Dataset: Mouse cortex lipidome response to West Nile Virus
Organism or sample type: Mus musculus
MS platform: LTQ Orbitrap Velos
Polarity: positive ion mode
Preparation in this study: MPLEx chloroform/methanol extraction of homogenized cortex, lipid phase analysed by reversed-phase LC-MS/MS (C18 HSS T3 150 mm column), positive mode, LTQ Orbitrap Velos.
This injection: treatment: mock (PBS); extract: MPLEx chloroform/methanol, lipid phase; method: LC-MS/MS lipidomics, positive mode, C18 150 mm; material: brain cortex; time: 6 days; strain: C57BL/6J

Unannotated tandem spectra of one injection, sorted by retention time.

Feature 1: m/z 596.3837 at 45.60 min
- 551.3273 (120)
- 495.2642 (614)
- 439.2022 (1000)
- 383.1395 (97)

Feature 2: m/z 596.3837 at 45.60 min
- 551.4288 (1000)
- 370.2079 (56)
- 342.8644 (43)
- 312.3749 (31)
- 309.2783 (52)

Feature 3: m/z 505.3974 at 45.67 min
- 489.1645 (147)
- 488.2203 (191)
- 487.5234 (1000)
- 470.2661 (99)
- 460.2950 (434)
- 459.5573 (106)
- 449.4677 (44)
- 447.3462 (227)
- 445.2481 (130)
- 417.1324 (30)
- 366.2788 (49)
- 283.1760 (93)
- 261.1716 (35)
- 241.8613 (110)
- 235.0841 (56)
- 227.1431 (61)
- 209.1781 (63)
- 130.0126 (27)

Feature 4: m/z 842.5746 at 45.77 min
- 762.6005 (36)
- 719.6106 (44)
- 718.5636 (1000)
- 717.9449 (229)

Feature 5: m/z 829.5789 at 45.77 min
- 781.4821 (55)
- 774.9945 (48)
- 742.4446 (122)
- 673.5121 (115)
- 651.5295 (76)
- 555.3538 (51)
- 424.1612 (54)
- 410.7607 (62)
- 401.0127 (54)
- 387.3055 (62)
- 337.8603 (52)
- 246.1425 (52)
- 241.7506 (50)
- 219.1733 (1000)
- 185.0761 (55)
- 184.0724 (579)
- 178.9708 (214)
- 153.8619 (58)

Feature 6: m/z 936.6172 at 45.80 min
- 919.7982 (413)
- 918.6086 (236)
- 907.5532 (176)
- 900.5099 (183)
- 878.7219 (1000)
- 876.9047 (401)
- 869.0153 (260)
- 855.7211 (244)
- 812.6028 (295)
- 799.6010 (181)
- 756.6066 (238)
- 755.9144 (178)
- 658.7819 (301)
- 621.7592 (390)
- 617.5579 (209)
- 506.4615 (253)
- 455.2179 (196)
- 385.3667 (639)

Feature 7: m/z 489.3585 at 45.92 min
- 473.4200 (118)
- 472.3350 (1000)
- 471.4437 (527)
- 436.5042 (25)
- 406.2300 (282)
- 401.0407 (26)
- 388.1916 (46)
- 351.3947 (27)
- 350.3355 (432)
- 294.2954 (33)
- 208.0748 (78)
- 206.1062 (61)

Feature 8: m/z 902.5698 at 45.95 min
- 843.5903 (1000)
- 842.5660 (167)
- 816.7346 (52)
- 803.3431 (25)
- 799.5720 (34)
- 726.4938 (82)
- 719.4526 (142)
- 718.7335 (48)
- 717.5597 (51)
- 646.1262 (27)
- 621.6693 (20)
- 618.6185 (27)
- 573.4221 (21)
- 341.7153 (24)
- 227.2795 (46)

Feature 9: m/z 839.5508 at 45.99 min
- 821.6500 (763)
- 779.7620 (563)
- 775.5701 (1000)
- 750.8209 (680)
- 651.6061 (304)
- 535.5319 (555)
- 479.2067 (408)
- 455.2967 (561)
- 365.2325 (794)
- 349.2779 (723)
- 290.1862 (822)

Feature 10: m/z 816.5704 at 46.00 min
- 799.9447 (53)
- 798.7257 (1000)
- 757.7036 (115)
- 560.2512 (126)
- 518.5378 (215)
- 490.2473 (153)
- 465.0992 (212)
- 432.2623 (178)
- 431.2815 (107)
- 199.9312 (117)
- 198.9703 (454)
- 184.0187 (66)

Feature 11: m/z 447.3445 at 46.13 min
- 307.1459 (210)
- 289.0777 (1000)
- 148.9820 (41)
- 141.0833 (554)
- 99.0926 (94)
- 85.0769 (100)

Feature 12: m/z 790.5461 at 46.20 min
- 772.7200 (125)
- 757.6451 (30)
- 747.6782 (73)
- 692.8224 (22)
- 650.6659 (37)
- 649.6094 (1000)
- 509.3050 (51)
- 494.5096 (25)
- 463.2720 (58)
- 341.3570 (27)
- 267.3114 (34)

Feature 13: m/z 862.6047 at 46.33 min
- 853.5356 (57)
- 819.2135 (115)
- 818.5364 (107)
- 803.3248 (353)
- 777.6619 (246)
- 775.5328 (713)
- 771.4504 (67)
- 764.5963 (379)
- 746.9344 (55)
- 722.5619 (160)
- 679.5530 (66)
- 677.6608 (1000)
- 676.8003 (118)
- 606.2550 (70)
- 553.3848 (157)
- 543.4706 (61)
- 531.4376 (87)
- 303.9201 (65)

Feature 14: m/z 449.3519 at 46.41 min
- 432.4930 (62)
- 431.4269 (366)
- 413.3754 (94)
- 404.1743 (33)
- 389.3191 (42)
- 309.1812 (129)
- 308.3006 (182)
- 307.1603 (32)
- 295.2645 (43)
- 291.2013 (954)
- 290.1288 (1000)
- 289.0752 (451)
- 193.1260 (37)
- 185.2335 (36)
- 149.0654 (85)
- 143.1454 (120)
- 142.1633 (691)
- 141.0903 (504)

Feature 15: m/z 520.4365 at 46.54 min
- 503.3966 (898)
- 502.3419 (474)
- 484.7883 (47)
- 478.5703 (62)
- 477.3340 (42)
- 475.2660 (1000)
- 474.3664 (61)
- 463.4894 (55)
- 460.3333 (156)
- 432.2103 (72)
- 429.4485 (52)
- 419.3867 (68)
- 359.3335 (79)
- 343.2166 (74)
- 341.2502 (42)
- 300.2237 (51)
- 247.0960 (77)
- 246.2350 (60)

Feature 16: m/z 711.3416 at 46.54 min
- 693.5762 (43)
- 648.4210 (211)
- 592.3562 (112)
- 591.3624 (47)
- 470.8520 (44)
- 428.3397 (49)
- 421.8578 (45)
- 373.1595 (144)
- 345.7464 (41)
- 345.1848 (67)
- 331.1468 (72)
- 271.8974 (40)
- 265.2694 (146)
- 264.2678 (1000)
- 252.2669 (87)
- 229.9009 (38)
- 164.9158 (49)

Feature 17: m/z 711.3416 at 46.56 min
- 675.0675 (380)
- 655.4937 (369)
- 647.1003 (320)
- 632.5575 (163)
- 613.5854 (668)
- 576.6846 (108)
- 548.7427 (970)
- 531.7426 (442)
- 530.6755 (1000)
- 441.2622 (135)
- 392.4441 (48)
- 373.1730 (842)
- 353.4197 (276)
- 329.2666 (353)
- 293.0341 (198)
- 282.3208 (59)

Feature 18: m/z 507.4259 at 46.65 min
- 489.5008 (179)
- 471.4058 (23)
- 462.3336 (1000)
- 461.3949 (145)
- 225.0112 (23)

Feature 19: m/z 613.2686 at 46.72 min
- 596.2620 (1000)
- 595.4480 (120)
- 339.9861 (195)
- 239.1698 (426)

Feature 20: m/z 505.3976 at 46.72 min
- 497.0957 (204)
- 494.8460 (231)
- 488.4075 (308)
- 487.4011 (870)
- 478.2013 (113)
- 473.2407 (139)
- 461.3925 (235)
- 460.2984 (1000)
- 426.3717 (102)
- 423.3080 (91)
- 422.2541 (143)
- 407.4119 (92)
- 391.1851 (188)
- 376.2107 (100)
- 289.1007 (94)
- 249.0846 (108)
- 239.1736 (118)
- 153.0987 (96)

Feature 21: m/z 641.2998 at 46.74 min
- 623.5986 (555)
- 577.6635 (709)
- 554.2633 (530)
- 509.8049 (399)
- 446.3885 (1000)
- 401.1846 (427)
- 341.2444 (793)
- 339.0907 (316)
- 311.0477 (159)
- 283.1754 (816)
- 230.9368 (157)
- 203.2217 (471)

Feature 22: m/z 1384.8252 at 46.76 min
- 1353.0470 (205)
- 1323.0946 (217)
- 1227.9814 (169)
- 1103.3119 (312)
- 945.2074 (398)
- 801.5320 (343)
- 783.5819 (326)
- 778.6011 (302)
- 733.4418 (370)
- 732.6992 (1000)
- 650.6724 (121)
- 616.8154 (184)
- 331.1198 (228)

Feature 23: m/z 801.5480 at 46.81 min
- 784.6508 (1000)
- 783.4358 (566)
- 757.7235 (265)
- 743.6516 (161)
- 742.4775 (991)
- 741.6003 (400)
- 735.7059 (155)
- 721.5713 (141)
- 703.6409 (281)
- 664.5892 (241)
- 617.5336 (215)
- 537.3208 (152)
- 527.3700 (159)
- 514.3883 (185)
- 458.7820 (272)
- 417.2068 (239)
- 313.3631 (191)
- 219.0475 (225)

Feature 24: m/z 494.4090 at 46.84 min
- 477.3778 (36)
- 476.7225 (31)
- 474.7395 (28)
- 452.2139 (41)
- 450.2198 (24)
- 449.4320 (1000)
- 448.4337 (211)
- 439.2944 (186)
- 422.2942 (79)
- 237.1120 (25)
- 167.1619 (24)
- 143.0981 (30)

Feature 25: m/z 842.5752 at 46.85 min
- 563.7659 (25)
- 537.2628 (32)
- 522.7142 (29)
- 510.1997 (49)
- 349.2115 (30)
- 339.2889 (79)
- 282.7723 (27)
- 216.9840 (60)
- 199.9771 (72)
- 198.9736 (1000)
- 184.0731 (171)
- 176.9926 (46)
- 155.9349 (28)
- 124.9372 (31)
- 121.1006 (30)
- 119.0857 (34)
- 95.0858 (58)
- 91.0536 (29)

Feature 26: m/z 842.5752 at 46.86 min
- 783.3491 (399)
- 772.8452 (165)
- 768.5668 (134)
- 767.4216 (120)
- 752.4948 (174)
- 688.7468 (227)
- 667.4424 (244)
- 666.5179 (407)
- 650.5613 (120)
- 625.5344 (519)
- 587.2383 (149)
- 586.1752 (188)
- 559.3557 (132)
- 510.3066 (165)
- 477.6854 (140)
- 260.2286 (147)
- 199.9047 (172)
- 198.9856 (1000)

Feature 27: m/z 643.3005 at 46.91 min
- 626.2507 (628)
- 623.6245 (226)
- 599.9489 (512)
- 574.4152 (182)
- 566.7447 (340)
- 556.3760 (585)
- 538.0665 (1000)
- 511.2777 (137)
- 452.7951 (398)
- 427.2280 (218)
- 378.3769 (310)
- 327.3192 (115)
- 323.2133 (204)
- 315.3314 (588)

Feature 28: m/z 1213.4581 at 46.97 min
- 1197.0336 (143)
- 1195.9950 (124)
- 1028.7888 (295)
- 877.9197 (145)
- 825.6515 (160)
- 814.7145 (139)
- 774.8691 (294)
- 723.6048 (240)
- 631.5328 (266)
- 630.4391 (1000)
- 612.4651 (361)
- 606.4758 (157)
- 595.1917 (198)
- 588.9041 (201)
- 550.6162 (173)
- 532.5371 (278)
- 459.2051 (140)
- 434.2610 (129)

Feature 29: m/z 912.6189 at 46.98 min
- 873.5955 (231)
- 729.3812 (1000)
- 476.9944 (249)
- 323.8670 (224)
- 299.2097 (255)
- 254.1669 (242)
- 229.9380 (219)
- 161.1570 (252)
- 95.9312 (241)
- 91.9586 (234)

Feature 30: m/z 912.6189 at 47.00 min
- 895.0516 (152)
- 894.4438 (102)
- 854.5187 (149)
- 853.6434 (340)
- 852.9873 (130)
- 830.6805 (137)
- 827.5795 (280)
- 825.5571 (257)
- 756.1184 (101)
- 729.4636 (225)
- 727.6107 (1000)
- 726.7904 (173)
- 725.4957 (131)
- 652.6323 (104)
- 630.3434 (204)
- 593.2367 (120)
- 386.4589 (110)
- 297.1581 (103)

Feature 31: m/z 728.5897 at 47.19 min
- 566.6058 (448)
- 565.5786 (258)
- 564.5756 (92)
- 550.5952 (102)
- 549.5953 (65)
- 548.6027 (1000)
- 547.6052 (533)
- 546.5450 (188)
- 536.5348 (54)
- 535.6043 (24)
- 265.3242 (39)
- 264.2350 (34)

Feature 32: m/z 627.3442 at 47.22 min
- 564.5001 (84)
- 369.3433 (54)
- 365.2928 (91)
- 363.2647 (122)
- 343.3413 (356)
- 342.3135 (803)
- 341.2657 (1000)
- 340.3394 (846)
- 339.2660 (535)
- 327.2913 (72)
- 296.3438 (55)
- 271.1555 (94)
- 269.2318 (57)
- 265.2453 (57)
- 245.1835 (122)
- 241.0206 (93)
- 149.1961 (63)
- 135.1094 (54)

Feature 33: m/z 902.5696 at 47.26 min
- 885.7408 (160)
- 884.9031 (396)
- 866.7188 (112)
- 843.5641 (338)
- 822.6884 (230)
- 817.5253 (161)
- 816.6263 (77)
- 815.5072 (1000)
- 787.5731 (74)
- 717.5924 (374)
- 700.3671 (81)
- 695.5389 (172)
- 624.7075 (82)
- 615.5464 (95)
- 605.2919 (75)
- 592.5382 (106)
- 325.3551 (106)
- 264.2273 (76)

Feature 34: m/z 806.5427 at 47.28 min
- 806.5435 (665)
- 789.5802 (27)
- 788.6543 (396)
- 747.5685 (39)
- 746.4917 (38)
- 726.7191 (65)
- 719.4308 (119)
- 708.5260 (78)
- 665.5774 (150)
- 621.5895 (238)
- 611.6357 (31)
- 599.6108 (64)
- 588.3322 (387)
- 370.2167 (151)
- 241.1575 (57)
- 186.0101 (80)
- 185.0663 (218)
- 183.9680 (1000)

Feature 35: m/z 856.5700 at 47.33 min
- 769.5039 (649)
- 758.6481 (217)
- 689.5831 (32)
- 671.5536 (1000)
- 649.5670 (274)
- 568.4713 (22)
- 500.3352 (31)
- 402.3562 (34)
- 207.9368 (125)
- 186.0732 (59)
- 185.1107 (168)
- 183.9787 (691)

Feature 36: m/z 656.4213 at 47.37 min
- 639.3038 (22)
- 611.4600 (1000)
- 610.4001 (55)
- 532.4681 (28)

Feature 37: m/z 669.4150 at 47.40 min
- 660.4099 (998)
- 659.3027 (245)
- 652.9664 (954)
- 650.6930 (815)
- 626.1617 (445)
- 585.3583 (355)
- 580.2907 (548)
- 571.6157 (584)
- 536.7755 (419)
- 535.8086 (1000)
- 484.5053 (487)
- 413.3316 (944)
- 369.1750 (120)
- 283.2570 (450)

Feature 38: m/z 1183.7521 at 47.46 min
- 1166.8680 (333)
- 1165.8981 (1000)
- 1152.2076 (274)
- 1098.7478 (118)
- 1096.8312 (178)
- 1093.1548 (159)
- 1087.7427 (229)
- 1081.7753 (149)
- 945.7195 (181)
- 925.6801 (168)
- 845.6512 (112)
- 792.4327 (136)
- 744.5292 (135)
- 652.4885 (155)
- 601.6445 (120)
- 503.3409 (301)
- 484.3864 (146)
- 453.4643 (162)

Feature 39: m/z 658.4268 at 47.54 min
- 613.3688 (114)
- 557.3069 (581)
- 556.3041 (188)
- 501.2445 (1000)
- 500.2418 (606)
- 499.2376 (92)
- 445.1820 (53)
- 444.1793 (49)

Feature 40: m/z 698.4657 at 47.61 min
- 681.6647 (139)
- 680.6523 (232)
- 653.5133 (425)
- 652.8229 (68)
- 642.4489 (187)
- 635.6412 (77)
- 611.4359 (1000)
- 600.6229 (467)
- 395.2697 (63)
- 370.1782 (65)
- 369.3408 (94)
- 312.1930 (62)
- 295.2512 (128)
- 293.3035 (74)
- 227.1699 (59)
- 225.1042 (77)
- 209.0886 (69)
- 197.0527 (65)

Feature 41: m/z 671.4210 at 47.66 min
- 654.5557 (672)
- 653.5855 (701)
- 645.1064 (138)
- 637.9951 (204)
- 636.6424 (320)
- 626.5587 (298)
- 613.3627 (204)
- 612.4731 (1000)
- 611.1071 (150)
- 573.5645 (301)
- 559.3820 (111)
- 545.5694 (220)
- 464.5497 (114)
- 453.4561 (145)
- 431.9709 (123)
- 425.3401 (109)
- 311.3413 (178)
- 211.2519 (143)

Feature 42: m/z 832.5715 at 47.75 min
- 745.5913 (272)
- 734.6216 (91)
- 690.5441 (28)
- 649.4836 (35)
- 647.5273 (279)
- 625.5585 (110)
- 614.6121 (22)
- 552.4498 (36)
- 549.3812 (29)
- 504.7644 (24)
- 207.9688 (23)
- 187.1966 (27)
- 186.0107 (87)
- 185.0090 (304)
- 183.9873 (1000)

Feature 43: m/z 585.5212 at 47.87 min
- 568.4063 (69)
- 567.4986 (128)
- 353.3271 (100)
- 343.2632 (59)
- 299.2756 (93)
- 287.1304 (202)
- 281.3206 (256)
- 271.1336 (197)
- 269.1382 (1000)
- 263.2269 (68)
- 225.1594 (102)
- 213.1408 (61)
- 203.0619 (333)
- 185.0393 (81)
- 171.0161 (65)
- 156.9876 (117)
- 141.0923 (59)
- 131.0603 (68)

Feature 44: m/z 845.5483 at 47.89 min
- 829.9231 (1000)
- 827.7134 (524)
- 757.5074 (251)
- 747.6799 (261)
- 723.3961 (303)
- 693.3091 (387)
- 673.7842 (958)
- 660.6532 (142)
- 659.5088 (312)
- 589.4554 (538)
- 585.5635 (910)
- 561.7734 (417)
- 518.2574 (161)
- 500.2071 (217)
- 443.2172 (739)
- 415.2348 (145)
- 207.9197 (433)

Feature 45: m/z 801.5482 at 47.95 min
- 783.8628 (673)
- 774.4524 (415)
- 745.5432 (844)
- 743.4066 (1000)
- 742.3186 (282)
- 647.3170 (778)
- 619.5248 (927)
- 402.0666 (201)
- 367.2585 (383)

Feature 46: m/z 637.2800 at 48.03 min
- 637.2866 (1000)
- 581.2412 (63)
- 525.1793 (27)
- 449.1304 (199)
- 393.0627 (14)
- 371.0461 (459)
- 369.1640 (16)
- 147.1166 (25)
- 109.1010 (11)
- 99.0262 (37)
- 95.0854 (17)

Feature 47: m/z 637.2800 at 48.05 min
- 582.2846 (25)
- 581.2885 (1000)
- 525.3245 (49)
- 450.1550 (134)
- 449.2058 (205)
- 393.0000 (27)
- 371.0381 (708)
- 370.1407 (27)
- 369.0439 (30)
- 327.3565 (106)

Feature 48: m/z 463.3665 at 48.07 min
- 446.3870 (886)
- 445.4597 (1000)
- 435.4708 (218)
- 403.8311 (227)
- 391.4301 (298)
- 381.2541 (141)
- 380.3175 (161)
- 379.3213 (244)
- 351.2379 (547)
- 305.2152 (500)
- 304.0798 (372)
- 295.1100 (266)
- 291.2104 (245)
- 289.2187 (245)
- 182.9741 (148)
- 156.1510 (239)
- 155.1275 (210)
- 142.1215 (267)

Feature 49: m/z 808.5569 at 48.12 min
- 623.4980 (38)
- 601.5196 (25)
- 207.9974 (189)
- 186.0770 (62)
- 185.0764 (135)
- 184.0727 (1000)
- 125.0000 (29)
- 120.9656 (26)

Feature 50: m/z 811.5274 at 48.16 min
- 811.5189 (1000)
- 795.2770 (24)
- 792.9303 (27)
- 749.3699 (58)
- 739.6090 (62)
- 713.4955 (320)
- 671.5709 (26)
- 670.7719 (28)
- 631.7476 (31)
- 626.6559 (586)
- 625.6100 (34)
- 600.6631 (28)
- 589.5007 (49)
- 528.5056 (25)
- 489.2768 (27)
- 443.2547 (39)
- 422.3990 (54)
- 392.1882 (27)

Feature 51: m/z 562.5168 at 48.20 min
- 298.2384 (156)
- 281.2014 (26)
- 280.2162 (1000)
- 263.2300 (396)
- 245.1796 (300)
- 179.2161 (26)
- 175.1039 (23)
- 165.1786 (21)
- 151.1528 (24)
- 149.0766 (32)

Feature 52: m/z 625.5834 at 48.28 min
- 607.5616 (31)
- 580.4601 (156)
- 569.4067 (38)
- 562.5232 (783)
- 393.2828 (27)
- 387.1707 (263)
- 341.3318 (100)
- 340.1419 (23)
- 339.2617 (1000)
- 331.1738 (24)
- 313.2079 (31)
- 269.1828 (68)
- 203.1716 (40)

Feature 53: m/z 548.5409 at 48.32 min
- 531.4962 (32)
- 530.5548 (1000)
- 518.5612 (154)
- 284.2992 (62)
- 282.2531 (144)
- 264.2581 (978)
- 252.3046 (23)

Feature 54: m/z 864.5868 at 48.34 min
- 846.7014 (82)
- 832.6027 (40)
- 819.7053 (40)
- 809.4708 (65)
- 784.5336 (200)
- 767.7970 (34)
- 766.3928 (82)
- 747.6858 (37)
- 713.6244 (89)
- 681.4657 (97)
- 679.9690 (43)
- 624.2869 (58)
- 608.4224 (59)
- 554.3680 (194)
- 433.4754 (35)
- 367.3057 (36)
- 258.1506 (132)
- 183.9765 (1000)

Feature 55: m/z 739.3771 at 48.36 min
- 722.4153 (1000)
- 721.7489 (140)
- 694.4596 (24)
- 603.6392 (24)
- 598.5597 (32)
- 365.4023 (87)

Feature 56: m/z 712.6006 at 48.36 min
- 712.5974 (29)
- 550.5452 (51)
- 549.5413 (31)
- 534.5497 (43)
- 533.5470 (32)
- 532.5356 (40)
- 531.5312 (26)
- 285.2974 (26)
- 284.2889 (25)
- 283.2818 (95)
- 282.2785 (98)
- 266.2742 (264)
- 265.2712 (997)
- 264.2679 (1000)
- 254.2751 (28)
- 253.2711 (100)
- 252.2678 (113)

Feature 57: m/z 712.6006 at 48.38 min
- 712.5900 (24)
- 695.3472 (41)
- 694.4789 (29)
- 667.4788 (24)
- 657.5111 (26)
- 571.5151 (474)
- 550.5552 (395)
- 549.5623 (276)
- 548.5840 (90)
- 534.5904 (103)
- 533.6226 (80)
- 532.5679 (1000)
- 531.5366 (712)
- 530.5750 (257)
- 520.6902 (36)
- 266.1965 (156)
- 265.2162 (524)
- 264.2143 (458)

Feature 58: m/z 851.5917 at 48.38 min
- 819.4696 (42)
- 772.5640 (124)
- 732.5728 (472)
- 642.5509 (31)
- 588.5302 (146)
- 570.5221 (38)
- 304.9916 (51)
- 286.9794 (81)
- 279.2670 (52)
- 243.9948 (72)
- 184.0726 (191)
- 142.9378 (71)
- 135.0023 (51)
- 116.9921 (69)
- 104.9919 (100)
- 102.0547 (1000)
- 97.0648 (33)
- 95.0853 (40)

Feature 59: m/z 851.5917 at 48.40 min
- 851.5912 (252)
- 833.6501 (25)
- 806.6058 (313)
- 805.3466 (22)
- 772.7084 (55)
- 753.6025 (25)
- 732.6117 (113)
- 666.6654 (29)
- 609.7112 (26)
- 607.5071 (1000)
- 606.4373 (27)
- 566.2413 (246)
- 496.4250 (45)
- 465.3763 (28)
- 385.2960 (203)
- 324.2764 (312)
- 311.1969 (21)

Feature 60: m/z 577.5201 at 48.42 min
- 577.5131 (1000)
- 559.4471 (13)
- 521.5376 (13)
- 503.4588 (53)
- 321.2555 (149)
- 303.2996 (15)
- 297.2161 (11)
- 265.1736 (312)
- 247.1681 (64)
- 239.1537 (173)
- 221.1390 (17)
- 165.0326 (17)
- 163.0683 (17)
- 151.0251 (24)
- 149.1350 (18)
- 137.0253 (17)
- 135.0457 (20)
- 123.0190 (16)
